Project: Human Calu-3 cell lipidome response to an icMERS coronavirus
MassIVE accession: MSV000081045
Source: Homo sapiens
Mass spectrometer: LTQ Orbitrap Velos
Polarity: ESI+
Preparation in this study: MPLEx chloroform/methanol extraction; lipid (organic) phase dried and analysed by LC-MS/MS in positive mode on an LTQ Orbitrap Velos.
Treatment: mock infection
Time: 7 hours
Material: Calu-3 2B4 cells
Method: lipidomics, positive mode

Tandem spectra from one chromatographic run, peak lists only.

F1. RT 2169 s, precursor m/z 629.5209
431.3366: 100, 629.5213: 86, 475.3990: 61, 517.3970: 59, 363.2741: 22, 543.4612: 19, 452.9760: 17, 350.8700: 11, 487.3983: 9, 368.8799: 9, 140.1071: 9, 388.2830: 9, 461.3361: 6, 557.4786: 5, 500.4036: 5, 555.4600: 5, 444.3430: 4, 453.9788: 4, 98.0957: 3, 374.8537: 3, 364.2801: 3, 570.3738: 3, 614.4960: 3, 445.3484: 2, 321.2745: 2

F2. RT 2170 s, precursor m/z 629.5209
517.4569: 100, 431.3781: 22, 543.4651: 19, 518.5046: 16, 487.4711: 9, 475.4356: 7, 461.4182: 5, 611.5266: 4, 432.3416: 3, 544.6170: 3, 476.5075: 3, 364.3392: 3, 612.5281: 3, 571.4364: 3

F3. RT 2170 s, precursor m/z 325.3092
325.3077: 100, 271.2632: 49, 253.2527: 12, 95.0853: 5, 97.1010: 4, 109.1009: 3, 123.1166: 3, 265.9887: 3, 111.1167: 2, 137.1320: 2, 307.2986: 2, 139.1123: 2, 264.9876: 1, 233.1633: 1, 251.2382: 1, 265.0023: 1, 289.2891: 1, 235.2405: 1, 135.1163: 1, 308.3029: 1, 233.2268: 1, 163.1483: 1

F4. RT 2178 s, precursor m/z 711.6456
693.4354: 100, 653.6205: 95, 435.4798: 59, 694.4697: 58, 652.9917: 43, 651.5751: 38, 654.6323: 30, 667.5000: 25, 599.3605: 24, 369.2465: 23, 702.7217: 22, 587.5752: 21, 639.4747: 19, 615.7476: 18, 681.5669: 18, 629.6591: 16, 649.3282: 15, 626.8363: 15, 673.6216: 13, 367.1521: 13, 695.8094: 13, 561.3267: 12, 519.5045: 12, 465.4099: 12, 523.3967: 12, 433.3035: 11, 637.5747: 11, 628.2915: 11

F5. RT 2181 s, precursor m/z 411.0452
216.9811: 100, 393.3247: 26, 392.4003: 10, 369.3024: 4, 351.3029: 4, 329.3057: 3, 323.3328: 2, 350.3421: 2, 237.1985: 2

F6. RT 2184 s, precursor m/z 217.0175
157.0057: 100, 199.0846: 71, 155.0064: 51, 173.0294: 48, 175.9966: 33, 161.0767: 11, 158.1314: 9, 175.0458: 8, 159.1529: 7, 200.0639: 7, 189.0332: 6, 83.1117: 6, 129.0415: 6, 110.9868: 4, 94.9576: 3, 59.0877: 3, 96.0052: 2, 173.9375: 2

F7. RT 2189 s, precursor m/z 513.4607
495.3123: 100, 458.3636: 89, 454.9897: 66, 496.5530: 42, 505.0977: 28, 453.3986: 25, 402.2829: 24, 501.9633: 19, 428.2930: 15, 456.0534: 13, 439.3611: 12, 371.3029: 11, 387.4095: 11, 478.4951: 11, 467.4801: 11, 431.1686: 11, 425.4253: 10, 477.2303: 10, 429.0439: 8, 438.6703: 8, 437.7711: 8, 469.6747: 8, 471.3832: 8, 354.3491: 7, 379.2059: 7, 255.1992: 7, 435.2056: 7, 381.2841: 6

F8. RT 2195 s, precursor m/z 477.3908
459.4086: 100, 460.3665: 22, 417.2831: 14, 441.4287: 11, 421.4208: 7, 300.3441: 7, 419.2927: 6, 436.2298: 6, 151.1028: 5, 420.2881: 5, 449.5185: 5, 418.2648: 5, 401.3559: 4, 445.9011: 4, 365.3143: 4

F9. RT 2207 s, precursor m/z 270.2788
252.2109: 100, 253.1718: 93, 210.0984: 24, 235.2715: 21, 234.1363: 17, 123.0604: 15, 128.0544: 15, 211.1973: 13, 227.1223: 11, 227.9845: 11, 217.2416: 10, 229.0166: 10, 226.2039: 10, 123.9757: 9, 155.1717: 9, 184.8896: 9, 88.1189: 9, 182.2099: 8, 102.1406: 7, 163.1765: 6, 76.0348: 6, 124.9282: 6, 177.2112: 5, 83.0351: 5, 192.0792: 5, 212.0490: 5, 158.0861: 4, 196.1337: 4

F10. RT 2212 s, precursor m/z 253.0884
235.1824: 100, 210.9775: 58, 195.0478: 56, 193.0096: 49, 59.0046: 27, 217.1968: 16, 236.2478: 15, 207.1270: 14, 196.1959: 14, 194.2246: 9, 177.1448: 9, 138.1380: 8, 178.1284: 7, 137.1526: 7, 111.1029: 6, 153.1540: 6, 175.1016: 6, 135.0869: 5, 179.2313: 5, 151.0056: 5, 197.0411: 5, 169.0583: 5, 123.1181: 4, 165.1781: 4, 121.1039: 3, 211.8636: 3, 139.0011: 3, 183.1213: 3

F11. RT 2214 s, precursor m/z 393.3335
375.3570: 100, 376.3284: 11, 151.0993: 7, 384.4599: 6, 109.0289: 5, 149.0334: 5, 281.1901: 5, 309.2169: 5, 123.0115: 5, 337.2796: 5, 377.3553: 5, 351.3187: 5, 333.2711: 4, 137.0733: 4, 155.0013: 4, 239.2238: 4, 217.1037: 4, 347.3301: 4, 277.2363: 4, 193.1194: 3, 207.1527: 3, 319.3426: 3, 293.3281: 3, 305.3343: 3, 235.2405: 3, 311.3147: 3, 197.1673: 3, 365.3923: 3

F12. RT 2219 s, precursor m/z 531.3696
513.5463: 100, 488.4842: 30, 471.4136: 26, 473.2765: 24, 512.9017: 21, 459.5072: 21, 487.3521: 16, 514.5712: 15, 495.4183: 14, 472.1671: 12, 425.2389: 10, 485.5100: 10, 419.3470: 10, 475.3822: 10, 440.9935: 9, 457.4189: 9, 496.3337: 8, 489.4526: 8, 449.3343: 8, 401.3557: 8, 498.7261: 8, 522.6979: 7, 343.4214: 7, 323.3115: 7, 417.3764: 6, 289.2185: 6, 445.9377: 6, 443.4170: 6

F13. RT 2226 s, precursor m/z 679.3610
661.5786: 100, 662.5070: 37, 621.4464: 36, 624.1609: 23, 547.5693: 21, 244.2081: 21, 564.5286: 16, 594.7305: 16, 505.4493: 16, 345.3426: 16, 561.1555: 15, 481.1375: 15, 637.5845: 14, 573.3810: 12, 623.4670: 12, 660.7704: 12, 567.2965: 12, 619.5226: 12, 183.9341: 12, 511.3808: 11, 527.4019: 11, 608.6308: 11, 291.1035: 10, 616.3702: 9, 554.6027: 9, 618.6245: 8, 582.5980: 8, 617.6015: 8

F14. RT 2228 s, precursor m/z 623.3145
434.1577: 100, 433.1547: 66, 623.3175: 51, 244.9978: 31, 147.1171: 29, 435.1599: 23, 377.0920: 17, 148.1204: 16, 378.0952: 15, 321.0293: 12, 322.0326: 7, 239.0471: 7, 246.0013: 7, 223.0522: 6, 295.1099: 6, 189.1642: 5, 296.1129: 5, 190.1675: 4, 240.0505: 4, 280.1183: 3, 279.1147: 3, 566.2521: 3, 224.0556: 3, 379.0970: 3, 133.1015: 3, 161.1328: 3, 163.0158: 3, 216.1467: 2

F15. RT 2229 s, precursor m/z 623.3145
434.2353: 100, 433.2564: 66, 566.3734: 23, 435.1929: 18, 510.3107: 17, 377.1588: 10, 378.1668: 10, 567.3423: 8, 454.1895: 7, 352.2709: 7, 509.3683: 6, 321.0675: 6, 351.2419: 5, 295.1592: 5, 565.4936: 5, 279.1592: 5, 453.1790: 4, 296.1561: 4, 239.0670: 4, 280.1364: 4

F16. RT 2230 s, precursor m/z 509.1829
453.1856: 100, 223.0563: 16, 279.1087: 10, 397.1136: 6

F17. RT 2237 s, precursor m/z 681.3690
621.4213: 100, 622.4261: 46, 663.6661: 22, 662.6575: 10, 664.6625: 9, 449.3659: 6, 673.1367: 6, 639.6317: 6, 651.1827: 6, 184.1458: 5, 596.0570: 5, 672.4540: 4, 472.7522: 4, 624.8414: 4, 645.9109: 4, 638.7474: 4, 597.5937: 4, 442.4854: 4, 493.2738: 4, 625.4445: 3, 623.7059: 3, 583.6164: 3, 566.2792: 3, 606.6288: 3, 341.3969: 3, 438.4403: 3, 637.2796: 3, 577.6379: 2

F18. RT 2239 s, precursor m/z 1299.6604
1187.3214: 100, 1162.3029: 61, 1214.0342: 54, 1243.3242: 51, 1089.2958: 50, 1257.6553: 45, 822.5480: 43, 1226.3605: 37, 628.7856: 37, 1241.8802: 35, 1281.9259: 33, 996.5063: 28, 890.1296: 26, 1245.7234: 23, 872.6033: 23, 1263.2214: 23, 1093.5428: 22, 1214.9521: 18, 1280.7219: 17, 955.7406: 17, 835.7255: 15, 1197.2919: 13, 1239.3188: 11, 1012.8797: 11, 1283.6216: 11, 863.7490: 10, 938.7203: 10, 1094.6465: 9

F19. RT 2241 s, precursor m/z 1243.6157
622.3483: 100, 623.4491: 65, 621.3662: 62, 433.4192: 3, 509.2864: 3, 565.3636: 2, 1243.6201: 2, 335.1794: 2

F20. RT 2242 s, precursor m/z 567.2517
511.2513: 100, 510.2673: 37, 336.2083: 7, 337.1778: 7, 455.2422: 5, 509.2624: 4, 272.1817: 4, 335.1866: 4, 454.1570: 3, 273.1749: 3, 280.1292: 3, 271.1896: 3, 279.0964: 2

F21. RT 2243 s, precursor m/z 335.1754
279.1484: 100, 243.1815: 39, 271.2057: 22, 223.0794: 22, 277.1958: 13, 215.1144: 7, 281.2293: 6, 213.1995: 5, 305.2953: 3, 283.2190: 3, 317.3908: 3, 205.0759: 3, 253.2711: 2, 295.3330: 2

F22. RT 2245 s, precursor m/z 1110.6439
490.3560: 100, 1034.2413: 64, 1107.4130: 55, 827.2209: 50, 1093.2650: 44, 1025.1395: 44, 1067.2332: 44, 901.4885: 39, 768.9061: 38, 731.1721: 38, 854.1823: 38, 981.8504: 33, 1026.1224: 30, 1051.3103: 30, 1053.7219: 30, 956.4009: 28, 814.6443: 27, 906.4122: 26, 763.5839: 23, 643.5058: 21, 734.7522: 20, 1052.3706: 20, 839.9133: 19, 959.4250: 18, 1050.6871: 17, 895.9524: 17, 263.2354: 16, 864.7482: 15

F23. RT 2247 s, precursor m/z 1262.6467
951.8639: 100, 952.7151: 66, 1183.8440: 17, 1245.3813: 13, 1218.5520: 12, 641.7848: 6, 1187.6500: 5

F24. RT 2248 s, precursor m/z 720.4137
621.4093: 100, 720.4223: 25, 184.0143: 11, 702.6584: 7, 364.2570: 5, 703.5202: 2, 357.3005: 2, 622.5096: 2

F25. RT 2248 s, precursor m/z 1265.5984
644.2959: 100, 645.2982: 66, 643.2927: 58, 720.6654: 3, 629.0787: 3, 816.1199: 3, 357.2198: 3, 485.7771: 3, 214.9310: 3, 277.1998: 3, 1254.1783: 3, 193.8316: 3, 425.4152: 3, 118.0241: 3, 336.7475: 2

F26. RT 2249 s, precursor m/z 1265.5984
644.3319: 100, 645.3038: 61, 643.3819: 60

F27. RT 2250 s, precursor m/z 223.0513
205.0867: 100, 159.1387: 52, 141.1077: 16, 143.1159: 15, 183.0721: 14, 206.9465: 8, 157.0519: 5, 177.1171: 4, 182.1435: 4, 165.0912: 4, 179.0595: 3, 195.1570: 3, 145.0462: 3, 147.1690: 2

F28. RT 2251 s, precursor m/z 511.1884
454.1258: 100, 223.0519: 99, 224.0553: 86, 511.1910: 67, 455.1284: 49, 280.1177: 23, 225.0574: 21, 398.0630: 19, 279.1143: 18, 453.1226: 17, 241.0628: 13, 298.1284: 10, 242.0658: 10, 399.0656: 9, 397.0595: 7, 281.1200: 7, 297.1252: 6, 175.0155: 5, 243.0669: 3, 299.1306: 3, 205.0410: 3, 143.0857: 3, 206.0443: 2, 360.0827: 2

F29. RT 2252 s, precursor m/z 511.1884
454.2331: 100, 455.1749: 50, 453.2822: 20, 223.0486: 12, 224.0473: 10, 280.1365: 9, 279.1530: 5, 398.1544: 5, 225.0402: 2, 281.1552: 2, 397.1345: 2, 399.1520: 2

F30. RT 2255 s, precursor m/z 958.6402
509.1844: 100, 621.3101: 91, 279.1149: 27, 453.1219: 23, 335.1768: 22, 271.2055: 19, 223.0516: 16, 565.2485: 16, 433.1523: 11, 338.3419: 8, 215.1434: 6, 213.1648: 5, 159.0809: 3, 397.0607: 3, 424.9326: 3, 734.1981: 2, 759.8917: 2, 600.4576: 2, 139.1247: 2, 434.0927: 2, 176.0282: 2, 139.0038: 2

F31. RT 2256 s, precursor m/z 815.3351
184.0732: 100, 195.0361: 60, 116.9680: 18, 529.1359: 5, 545.0150: 5, 403.3336: 5, 386.7373: 5, 553.2616: 4, 144.1389: 4, 208.0038: 4

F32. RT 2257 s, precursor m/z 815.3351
194.9686: 100, 630.7202: 10, 797.6866: 8, 184.0718: 8, 643.4483: 3, 505.5409: 3, 779.7802: 2, 595.5492: 2, 635.5840: 2, 783.6859: 2

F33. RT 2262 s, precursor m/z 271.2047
215.0429: 100, 158.9980: 46, 120.9874: 8, 253.1249: 6, 187.1665: 4, 213.1785: 3, 173.1331: 2, 243.2054: 2, 229.1378: 2, 241.1983: 2, 157.0894: 2

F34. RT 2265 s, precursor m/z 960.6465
622.3553: 100, 623.3292: 80, 621.3749: 36

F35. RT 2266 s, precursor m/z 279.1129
222.9959: 100, 205.0398: 37, 215.1236: 33, 261.1494: 18, 149.0441: 7, 187.1393: 7, 262.2301: 5, 192.9992: 5, 220.9245: 4, 159.0120: 4, 243.1933: 3, 197.1426: 3, 225.1097: 3, 167.0395: 2, 223.8119: 2

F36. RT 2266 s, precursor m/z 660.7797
184.0739: 100, 328.0130: 20, 153.9024: 20, 263.7295: 19, 656.8185: 19, 209.2388: 19, 232.2852: 18, 299.2491: 18, 122.0458: 18, 341.3661: 17, 105.0851: 17, 159.1324: 15

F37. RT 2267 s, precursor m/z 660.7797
652.3370: 100, 624.3845: 87, 643.5444: 17, 604.1522: 13, 642.6569: 13, 621.4571: 12, 605.2529: 8, 596.4484: 7, 644.6557: 5, 601.3865: 5, 600.7163: 5, 565.3923: 5, 184.0161: 4, 622.4897: 4, 549.3602: 4, 616.9487: 3, 625.4845: 3, 627.2193: 3, 602.6921: 3, 653.4556: 3, 613.8892: 2, 523.0158: 2

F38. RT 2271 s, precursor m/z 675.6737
184.0733: 100, 338.3417: 26, 185.0769: 24, 186.0784: 10, 321.3162: 8, 135.1142: 4, 303.3092: 4, 180.9289: 4, 163.1465: 4, 619.1835: 3, 333.3646: 3, 589.3334: 3, 233.8630: 3, 326.8873: 3, 274.0447: 3, 150.0533: 3, 382.7193: 3, 181.1851: 3, 528.2719: 3

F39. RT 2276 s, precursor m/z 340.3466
323.3446: 100, 305.3206: 45, 322.3617: 14, 304.3432: 7, 284.2807: 4, 303.3426: 3, 256.2636: 3, 270.3343: 3, 213.1887: 2, 199.1730: 2, 242.2345: 2, 269.2820: 2, 227.2318: 2, 111.0984: 2, 255.2715: 2

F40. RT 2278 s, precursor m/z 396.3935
223.0517: 100, 241.0626: 26, 159.0805: 13, 396.3903: 10, 128.9532: 8, 130.0863: 7, 205.0412: 6, 175.0155: 6, 284.3303: 5, 368.3879: 5, 378.3744: 4, 143.0852: 4, 99.0806: 3, 147.0202: 3, 141.0695: 3, 162.8799: 2, 350.3010: 2, 378.3145: 2

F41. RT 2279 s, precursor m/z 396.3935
223.0103: 100, 378.3361: 92, 396.3900: 56, 379.3356: 26, 284.3501: 22, 336.1882: 18, 241.1433: 18, 350.3972: 15, 298.1925: 12, 354.3909: 9, 312.1029: 8, 387.8203: 7, 130.0117: 6, 306.2353: 6, 364.3883: 6, 310.9523: 6, 122.9500: 5, 323.2225: 5, 125.1120: 5, 152.1318: 5, 351.2068: 4, 151.1299: 4, 170.0432: 4, 335.1151: 4, 213.0637: 4, 220.2466: 4, 267.1902: 4, 291.3575: 3

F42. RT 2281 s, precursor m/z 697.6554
599.7020: 100, 638.4840: 97, 655.4946: 85, 680.4789: 82, 637.4465: 55, 679.6936: 44, 518.6612: 25, 656.5422: 21, 681.5228: 20, 577.7464: 20, 600.7137: 20, 616.4525: 19, 639.5797: 18, 613.2781: 18, 640.5455: 18, 323.3080: 15, 654.6131: 14, 669.2456: 14, 555.8077: 13, 610.5735: 12, 653.6467: 12, 360.4444: 11, 615.3678: 11, 396.9956: 11, 597.7502: 10, 622.2368: 10, 595.4757: 10, 598.6650: 10

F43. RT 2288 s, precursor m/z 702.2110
445.1725: 100, 667.1607: 66, 371.0947: 66, 429.0988: 63, 223.0973: 28, 684.5965: 25, 355.0375: 19, 297.1678: 19, 364.3095: 16, 683.6404: 14, 685.4853: 12, 646.3320: 11, 281.2083: 10, 665.6746: 10, 644.3475: 10, 519.0454: 9, 484.3125: 9, 503.2746: 8, 462.7607: 8, 339.4085: 6, 651.1980: 5, 667.7892: 5, 184.1672: 4, 639.3958: 4, 592.9774: 4, 617.4395: 4, 267.1774: 4, 400.2696: 3

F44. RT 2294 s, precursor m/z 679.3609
661.7005: 100, 662.6552: 93, 619.4373: 35, 635.3661: 27, 621.6623: 25, 184.0790: 20, 623.3474: 18, 593.9037: 16, 643.5595: 16, 620.7023: 15, 659.1389: 12, 397.6686: 11, 603.5504: 11, 536.9044: 11, 491.3339: 10, 484.1315: 10, 591.6397: 10, 353.2579: 10, 359.0249: 9, 596.4868: 9, 577.4164: 9, 625.5365: 9, 381.2412: 8, 503.3550: 8, 547.6859: 8, 580.1569: 8, 616.3555: 8, 411.7834: 8

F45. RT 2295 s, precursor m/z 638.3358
582.2456: 100, 526.1831: 31, 581.2412: 12, 525.1767: 11, 393.0859: 8, 394.0908: 7, 337.0245: 5, 470.1235: 3, 311.2949: 2

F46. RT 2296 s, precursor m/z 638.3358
582.2485: 100, 621.5125: 16, 581.3426: 14, 629.7728: 6, 620.5836: 6, 526.2114: 3, 582.9832: 3

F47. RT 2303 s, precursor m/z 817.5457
632.3130: 100, 576.2502: 81, 688.3672: 21, 219.0611: 10, 631.2133: 7, 479.2873: 2

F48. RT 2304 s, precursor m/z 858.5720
184.0732: 100, 771.4821: 23, 207.9985: 15, 753.2474: 7, 651.5300: 7, 807.4396: 7, 433.2924: 6, 540.1000: 6, 307.9747: 6, 510.3401: 6, 631.5425: 5, 535.8141: 5

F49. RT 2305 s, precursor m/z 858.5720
771.5756: 100, 673.7604: 58, 659.7414: 36, 772.5449: 23, 840.1942: 21, 840.8118: 19, 799.6140: 18, 184.1284: 17, 773.4177: 14, 534.4011: 13, 798.8263: 13, 770.7125: 12, 821.2057: 12, 814.8573: 12, 651.9506: 11, 427.4573: 10, 756.1964: 10, 631.0383: 10, 770.0052: 10, 757.5341: 9, 548.3757: 9, 672.6517: 9, 841.9737: 8, 618.7076: 8, 450.5195: 7, 696.6025: 7, 516.5170: 7, 807.8928: 7

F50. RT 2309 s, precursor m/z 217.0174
157.0500: 100, 199.1418: 81, 173.1293: 69, 154.9891: 65, 175.9980: 29, 110.9930: 23, 175.2135: 17, 200.1685: 10, 115.0943: 9, 198.1687: 8, 194.1132: 7, 147.1731: 5, 158.0300: 5, 133.0054: 4, 83.0631: 4, 85.0966: 3, 135.1307: 2, 137.1164: 2, 155.9182: 2, 139.9783: 2, 189.1946: 2

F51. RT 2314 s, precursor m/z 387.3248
201.1002: 100, 369.4187: 10, 219.1656: 9, 173.0353: 9, 202.1342: 6, 370.4080: 4, 327.1310: 3, 189.1897: 2
